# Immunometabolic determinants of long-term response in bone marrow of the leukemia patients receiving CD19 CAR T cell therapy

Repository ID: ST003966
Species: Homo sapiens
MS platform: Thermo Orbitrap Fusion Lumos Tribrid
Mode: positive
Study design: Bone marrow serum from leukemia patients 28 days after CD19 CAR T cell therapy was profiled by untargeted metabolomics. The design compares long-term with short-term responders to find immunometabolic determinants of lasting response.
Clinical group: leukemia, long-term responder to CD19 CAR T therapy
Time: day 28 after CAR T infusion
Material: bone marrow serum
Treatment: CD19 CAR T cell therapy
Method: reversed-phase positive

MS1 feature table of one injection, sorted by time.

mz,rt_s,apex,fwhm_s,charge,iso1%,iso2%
595.399,666,1.2e6,3,-,-,-
244.138,666,1.2e6,5,-,-,-
473.362,666,1.1e6,6,-,-,-
284.911,666,1.1e6,9,-,-,-
535.134,666,9.8e5,3,-,-,-
397.220,666,9.4e5,7,-,-,-
492.375,666,7.3e5,3,-,-,-
282.279,667,3.7e6,3,-,-,-
803.958,667,1.2e6,7,-,-,-
409.220,667,1.2e6,12,-,-,-
794.750,667,1.2e6,9,-,-,-
546.401,667,9.7e5,3,-,-,-
535.397,668,3.8e6,3,-,-,-
540.447,668,2.0e6,7,1,41,-
765.933,668,1.2e6,8,-,-,-
795.554,668,1.2e6,10,-,-,-
714.498,668,1.1e6,6,-,-,-
784.542,668,1.1e6,3,-,-,-
771.534,668,9.2e5,5,-,-,-
747.775,668,9.1e5,5,-,-,-
677.875,668,9.1e5,3,-,-,-
281.247,668,8.0e5,5,-,-,-
523.324,668,7.9e5,6,-,-,-
496.421,669,3.0e6,5,-,-,-
736.513,669,2.4e6,2,-,-,-
447.347,669,2.1e6,8,-,-,-
501.394,669,1.9e6,7,1,45,-
541.386,669,1.7e6,3,-,-,-
334.912,669,1.5e6,11,-,-,-
408.369,669,1.4e6,7,-,-,-
484.436,669,1.4e6,3,-,-,-
758.530,669,1.3e6,5,-,-,-
777.140,669,1.2e6,10,-,-,-
744.917,669,1.0e6,5,-,-,-
803.555,669,1.0e6,7,-,-,-
543.402,669,9.6e5,7,-,-,-
167.107,669,8.1e5,11,-,-,-
765.732,669,1.6e6,5,-,-,-
112.520,669,1.3e6,6,-,-,-
794.951,669,1.2e6,13,-,-,-
354.337,669,1.1e6,2,-,-,-
320.207,669,1.0e6,30,-,-,-
820.568,669,1.0e6,11,-,-,-
101.012,669,1.0e6,22,-,-,-
455.225,669,9.9e5,5,-,-,-
439.379,669,7.9e5,9,-,-,-
379.173,669,7.6e5,13,-,-,-
452.395,670,2.6e6,6,-,-,-
718.903,670,1.9e6,13,-,-,-
728.839,670,1.2e6,6,-,-,-
710.298,670,1.1e6,5,-,-,-
750.518,670,1.1e6,5,-,-,-
697.152,670,9.9e5,9,-,-,-
765.532,670,2.3e6,10,-,-,-
704.489,670,2.2e6,5,-,-,-
756.927,670,2.0e6,7,-,-,-
760.524,670,1.7e6,13,-,-,-
748.122,670,1.7e6,14,-,-,-
195.123,670,1.7e6,29,-,-,-
747.921,670,1.6e6,10,-,-,-
274.165,670,1.3e6,32,-,-,-
714.330,670,1.3e6,3,-,-,-
879.607,670,1.3e6,6,-,-,-
823.968,670,1.3e6,7,-,-,-
809.816,670,1.3e6,6,-,-,-
715.698,670,1.2e6,7,-,-,-
842.836,670,1.0e6,6,-,-,-
727.307,670,1.0e6,6,-,-,-
862.194,670,9.9e5,6,-,-,-
774.939,670,9.8e5,7,-,-,-
857.345,670,8.9e5,5,-,-,-
364.342,670,7.2e5,4,-,-,-
265.253,671,4.3e6,3,-,-,-
227.627,671,4.2e6,3,-,-,-
228.126,671,3.5e6,3,-,-,-
379.282,671,3.3e6,2,-,-,-
582.207,671,3.1e6,3,-,-,-
223.064,671,2.9e6,3,-,-,-
372.252,671,2.0e6,3,-,-,-
339.289,671,2.0e6,3,-,-,-
248.059,671,1.8e6,2,-,-,-
613.443,671,1.7e6,4,-,-,-
774.537,671,1.6e6,5,-,-,-
562.148,671,1.6e6,3,-,-,-
413.219,671,1.6e6,5,-,-,-
519.139,671,1.3e6,2,-,-,-
248.140,671,1.1e6,2,-,-,-
727.908,671,9.8e5,5,-,-,-
832.578,671,9.5e5,6,-,-,-
698.488,671,8.2e5,5,-,-,-
337.162,671,7.9e5,6,-,-,-
728.670,671,7.7e5,8,-,-,-
161.970,671,7.3e5,11,-,-,-
537.413,671,2.7e6,3,-,-,-
414.218,671,2.5e6,3,-,-,-
372.751,671,2.5e6,5,2,71,-
338.157,671,2.4e6,4,-,-,-
753.188,671,1.4e6,5,-,-,-
396.199,671,1.4e6,5,-,-,-
727.708,671,1.3e6,6,-,-,-
853.388,671,1.1e6,6,-,-,-
145.954,671,1.1e6,36,-,-,-
559.397,671,1.1e6,7,-,-,-
490.281,671,9.9e5,36,-,-,-
550.898,671,8.8e5,2,-,-,-
772.547,671,8.3e5,5,-,-,-
178.289,672,4.3e6,2,-,-,-
786.146,672,2.0e6,7,-,-,-
738.512,672,1.6e6,3,-,-,-
785.945,672,1.3e6,7,-,-,-
719.103,672,1.2e6,5,-,-,-
820.820,672,1.0e6,10,-,-,-
731.007,672,9.1e5,7,-,-,-
671.873,672,8.1e5,4,-,-,-
777.541,672,2.3e6,9,-,-,-
757.127,672,2.3e6,6,-,-,-
714.163,672,1.7e6,7,-,-,-
727.508,672,1.6e6,8,-,-,-
844.582,672,1.5e6,7,-,-,-
745.318,672,1.4e6,7,-,-,-
832.774,672,1.4e6,10,-,-,-
253.105,672,1.2e6,10,-,-,-
188.979,672,1.1e6,41,-,-,-
857.592,672,1.0e6,6,-,-,-
777.741,672,8.4e5,7,-,-,-
689.485,673,1.9e6,7,3,79,-
680.477,673,1.9e6,3,-,-,-
739.515,673,1.9e6,12,-,-,-
753.523,673,1.5e6,7,-,-,-
786.546,673,1.4e6,10,-,-,-
777.339,673,1.4e6,8,-,-,-
770.033,673,1.4e6,11,2,61,-
718.703,673,1.2e6,9,-,-,-
535.252,673,1.2e6,3,-,-,-
763.030,673,1.1e6,8,-,-,-
835.833,673,8.9e5,8,-,-,-
514.241,674,4.3e6,3,1,42,-
112.519,674,1.4e6,3,-,-,-
505.265,674,1.2e6,2,-,-,-
770.198,674,1.1e6,4,3,75,-
758.371,674,1.1e6,6,-,-,-
762.861,674,1.1e6,9,-,-,-
795.150,674,1.0e6,7,-,-,-
773.038,674,7.5e5,10,2,113,-
539.430,674,5.0e6,3,-,-,-
596.349,674,4.6e6,3,1,57,-
595.350,674,2.7e6,3,-,-,-
556.457,674,2.4e6,5,-,-,-
492.374,674,2.3e6,7,-,-,-
391.357,674,2.1e6,3,-,-,-
748.520,674,2.1e6,9,-,-,-
759.531,674,2.0e6,14,-,-,-
584.489,674,2.0e6,3,-,-,-
797.754,674,1.9e6,8,-,-,-
405.373,674,1.7e6,2,-,-,-
835.579,674,1.7e6,5,-,-,-
824.170,674,1.4e6,11,-,-,-
706.658,674,1.3e6,4,-,-,-
748.321,674,1.3e6,13,-,-,-
815.565,674,1.1e6,12,-,-,-
812.362,674,9.5e5,3,-,-,-
506.296,674,9.1e5,6,-,-,-
267.159,674,8.3e5,2,-,-,-
736.713,674,8.2e5,6,-,-,-
141.989,674,7.6e5,6,-,-,-
226.180,675,2.4e6,3,-,-,-
882.608,675,1.3e6,10,-,-,-
209.154,675,1.2e6,8,-,-,-
745.518,675,1.1e6,10,-,-,-
318.692,675,1.0e6,3,-,-,-
832.576,675,9.1e5,4,-,-,-
723.669,675,8.9e5,6,-,-,-
804.552,675,8.7e5,9,-,-,-
178.288,675,4.8e6,3,-,-,-
526.307,675,3.1e6,6,1,41,-
433.368,675,2.8e6,6,1,26,-
415.357,675,1.8e6,6,1,37,-
525.308,675,1.7e6,7,-,-,-
108.517,675,1.4e6,42,-,-,-
319.194,675,1.0e6,17,-,-,-
844.783,675,1.0e6,6,-,-,-
114.091,675,7.7e5,9,-,-,-
598.364,676,3.1e6,2,-,-,-
721.504,676,2.1e6,12,-,-,-
299.258,676,1.8e6,2,-,-,-
710.097,676,1.6e6,14,-,-,-
699.487,676,1.5e6,5,-,-,-
541.447,676,1.5e6,4,-,-,-
112.519,676,1.4e6,2,-,-,-
706.492,676,1.3e6,3,3,95,-
738.916,676,1.3e6,11,-,-,-
451.378,676,1.3e6,5,-,-,-
689.646,676,1.1e6,3,-,-,-
759.931,676,1.1e6,11,-,-,-
871.856,676,1.1e6,2,-,-,-
755.691,676,1.1e6,4,-,-,-
724.504,676,1.0e6,10,-,-,-
292.888,676,8.3e5,6,-,-,-
756.726,676,1.8e6,3,-,-,-
864.996,676,1.8e6,5,-,-,-
709.897,676,1.7e6,6,-,-,-
739.316,676,1.6e6,6,-,-,-
718.502,676,1.3e6,16,-,-,-
756.524,676,1.3e6,14,-,-,-
806.760,676,1.3e6,12,-,-,-
721.706,676,1.3e6,13,-,-,-
788.949,676,1.2e6,18,-,-,-
747.721,676,1.1e6,7,-,-,-
789.149,676,1.1e6,6,-,-,-
897.624,676,1.1e6,10,-,-,-
575.256,676,1.1e6,30,-,-,-
798.560,676,1.0e6,19,2,101,-
824.326,676,9.8e5,4,-,-,-
565.567,676,8.3e5,5,-,-,-
293.886,676,7.6e5,5,-,-,-
142.991,677,1.6e6,66,-,-,-
692.487,677,1.5e6,10,-,-,-
768.533,677,1.4e6,14,-,-,-
701.092,677,1.3e6,9,-,-,-
768.335,677,1.3e6,9,-,-,-
844.383,677,1.1e6,11,-,-,-
755.524,677,1.1e6,12,2,67,-
810.064,677,8.9e5,10,-,-,-
806.560,678,1.8e6,21,-,-,-
794.549,678,1.5e6,9,-,-,-
748.022,678,1.1e6,12,-,-,-
730.712,678,1.0e6,8,-,-,-
797.554,678,2.0e6,10,-,-,-
738.513,678,1.6e6,8,-,-,-
788.748,678,1.4e6,8,-,-,-
847.387,678,1.4e6,16,-,-,-
701.292,678,1.1e6,9,-,-,-
853.188,678,1.1e6,3,-,-,-
692.688,678,1.1e6,5,-,-,-
811.604,678,8.0e5,11,-,-,-
228.196,679,3.3e6,3,-,-,-
759.730,679,2.2e6,9,-,-,-
730.511,679,1.9e6,9,-,-,-
244.191,679,1.9e6,2,-,-,-
701.493,679,1.6e6,2,-,-,-
750.724,679,1.5e6,9,-,-,-
721.907,679,1.3e6,7,-,-,-
731.505,679,1.3e6,17,-,-,-
660.464,679,1.2e6,6,-,-,-
776.794,679,1.2e6,8,-,-,-
835.978,679,1.1e6,6,-,-,-
908.627,679,9.2e5,5,-,-,-
864.596,679,8.4e5,5,-,-,-
797.954,679,1.9e6,5,-,-,-
750.522,679,1.8e6,11,-,-,-
739.117,679,1.5e6,6,-,-,-
817.967,679,1.4e6,15,-,-,-
772.702,679,1.1e6,6,-,-,-
537.413,680,1.6e6,3,-,-,-
776.540,680,1.1e6,8,-,-,-
446.311,680,9.0e5,26,-,-,-
143.959,680,2.7e6,91,-,-,-
467.373,680,1.5e6,4,-,-,-
692.287,680,1.3e6,7,-,-,-
712.701,680,1.2e6,12,-,-,-
818.567,680,1.1e6,9,-,-,-
288.181,680,1.0e6,27,-,-,-
757.859,680,8.8e5,7,-,-,-
506.279,680,8.1e5,7,-,-,-
386.217,680,7.8e5,20,-,-,-
459.266,681,2.3e6,3,-,-,-
504.320,681,1.9e6,3,-,-,-
514.446,681,1.8e6,3,-,-,-
392.228,681,1.7e6,28,-,-,-
462.306,681,1.7e6,23,-,-,-
768.134,681,1.6e6,11,-,-,-
826.973,681,1.5e6,14,-,-,-
462.270,681,1.5e6,18,-,-,-
742.120,681,1.4e6,7,-,-,-
714.501,681,1.4e6,7,-,-,-
378.249,681,1.4e6,12,-,-,-
415.357,681,1.0e6,3,-,-,-
441.210,681,1.0e6,8,-,-,-
379.173,681,9.4e5,14,-,-,-
362.254,681,9.1e5,8,-,-,-
109.065,681,8.6e5,21,-,-,-
313.164,681,8.5e5,5,-,-,-
765.196,681,8.3e5,6,-,-,-
716.332,681,7.9e5,5,-,-,-
454.426,681,7.8e5,3,-,-,-
519.404,682,2.9e6,4,-,-,-
281.247,682,2.7e6,3,-,-,-
299.258,682,2.7e6,3,-,-,-
489.355,682,2.0e6,4,-,-,-
597.366,682,1.7e6,4,-,-,-
330.191,682,1.5e6,10,-,-,-
827.173,682,1.4e6,12,-,-,-
139.075,682,1.4e6,32,-,-,-
449.362,682,1.2e6,10,-,-,-
460.270,682,1.2e6,4,-,-,-
390.212,682,1.2e6,18,-,-,-
505.282,682,1.1e6,14,-,-,-
723.838,682,1.1e6,11,-,-,-
498.452,682,1.1e6,4,-,-,-
403.357,682,1.1e6,5,-,-,-
474.270,682,1.0e6,26,-,-,-
476.322,682,8.1e5,25,-,-,-
342.227,682,7.9e5,6,-,-,-
558.473,682,5.5e6,3,1,32,-
586.504,682,2.4e6,3,-,-,-
824.576,682,2.0e6,17,-,-,-
118.065,682,1.8e6,31,-,-,-
598.365,682,1.7e6,4,-,-,-
501.394,682,1.6e6,3,-,-,-
613.444,682,1.3e6,9,-,-,-
294.134,682,1.1e6,22,-,-,-
981.676,682,1.1e6,8,-,-,-
341.157,682,1.0e6,9,-,-,-
430.244,682,1.0e6,20,-,-,-
367.210,682,9.3e5,7,-,-,-
325.163,682,8.9e5,8,-,-,-
483.257,682,8.8e5,11,-,-,-
332.170,682,8.3e5,13,-,-,-
391.252,682,7.8e5,4,-,-,-
195.138,682,7.8e5,16,-,-,-
562.358,682,7.4e5,4,-,-,-
593.477,683,2.4e6,4,1,44,-
610.504,683,2.3e6,8,1,46,-
278.139,683,2.1e6,32,-,-,-
404.228,683,1.7e6,15,-,-,-
334.186,683,1.7e6,21,-,-,-
557.457,683,1.7e6,6,-,-,-
364.233,683,1.7e6,25,-,-,-
638.535,683,1.5e6,5,1,39,-
475.377,683,1.5e6,9,-,-,-
316.212,683,1.4e6,30,-,-,-
839.781,683,1.3e6,6,-,-,-
559.397,683,1.1e6,7,-,-,-
779.943,683,9.7e5,6,-,-,-
423.199,683,8.5e5,6,-,-,-
504.281,683,7.5e5,11,-,-,-
302.196,683,2.7e6,29,-,-,-
439.230,683,1.7e6,7,-,-,-
323.147,683,1.6e6,16,-,-,-
490.301,683,1.6e6,17,-,-,-
295.115,683,1.5e6,12,-,-,-
515.371,683,1.3e6,7,-,-,-
860.848,683,1.3e6,11,-,-,-
408.259,683,1.2e6,23,-,-,-
771.137,683,1.0e6,10,-,-,-
758.371,683,1.0e6,7,-,-,-
493.389,683,1.0e6,7,-,-,-
516.317,683,9.0e5,15,-,-,-
575.467,684,3.9e6,8,1,51,-
460.291,684,1.8e6,25,-,-,-
334.222,684,1.6e6,23,-,-,-
372.238,684,1.1e6,29,-,-,-
818.168,684,9.5e5,3,-,-,-
492.317,684,9.4e5,18,-,-,-
416.228,684,8.8e5,15,-,-,-
478.265,684,7.6e5,2,-,-,-
405.373,684,2.0e6,4,-,-,-
458.275,684,1.3e6,21,-,-,-
741.919,684,1.3e6,14,-,-,-
179.107,684,1.3e6,28,-,-,-
520.407,684,1.1e6,11,-,-,-
650.397,684,1.1e6,3,-,-,-
409.220,684,1.1e6,10,-,-,-
183.102,684,1.0e6,22,-,-,-
742.319,684,1.0e6,6,-,-,-
339.141,684,9.7e5,20,-,-,-
325.201,684,9.2e5,32,-,-,-
771.741,684,8.2e5,4,-,-,-
167.107,684,7.4e5,10,-,-,-
780.345,685,1.5e6,11,-,-,-
771.338,685,1.4e6,6,-,-,-
367.173,685,1.4e6,12,-,-,-
392.265,685,1.3e6,29,-,-,-
369.189,685,9.2e5,20,-,-,-
409.184,685,9.1e5,8,-,-,-
133.101,685,8.2e5,26,-,-,-
506.332,685,8.2e5,14,-,-,-
535.397,685,3.5e6,4,1,34,-
388.233,685,1.9e6,24,-,-,-
374.217,685,1.9e6,29,-,-,-
463.376,685,1.6e6,4,-,-,-
432.296,685,1.4e6,23,-,-,-
415.342,685,1.4e6,3,-,-,-
397.183,685,1.3e6,9,-,-,-
446.238,685,1.0e6,8,-,-,-
867.597,685,9.8e5,4,-,-,-
518.296,685,9.8e5,14,-,-,-
350.217,685,9.7e5,26,-,-,-
497.272,685,9.2e5,8,-,-,-
270.103,685,9.0e5,3,-,-,-
484.254,685,8.7e5,28,-,-,-
490.338,685,8.6e5,10,-,-,-
540.463,685,8.5e5,17,-,-,-
341.195,685,8.3e5,13,-,-,-
467.262,685,8.1e5,9,-,-,-
390.249,686,3.7e6,28,-,-,-
404.264,686,3.6e6,28,1,26,-
362.217,686,3.2e6,26,-,-,-
360.238,686,3.2e6,23,-,-,-
541.386,686,3.0e6,4,1,35,-
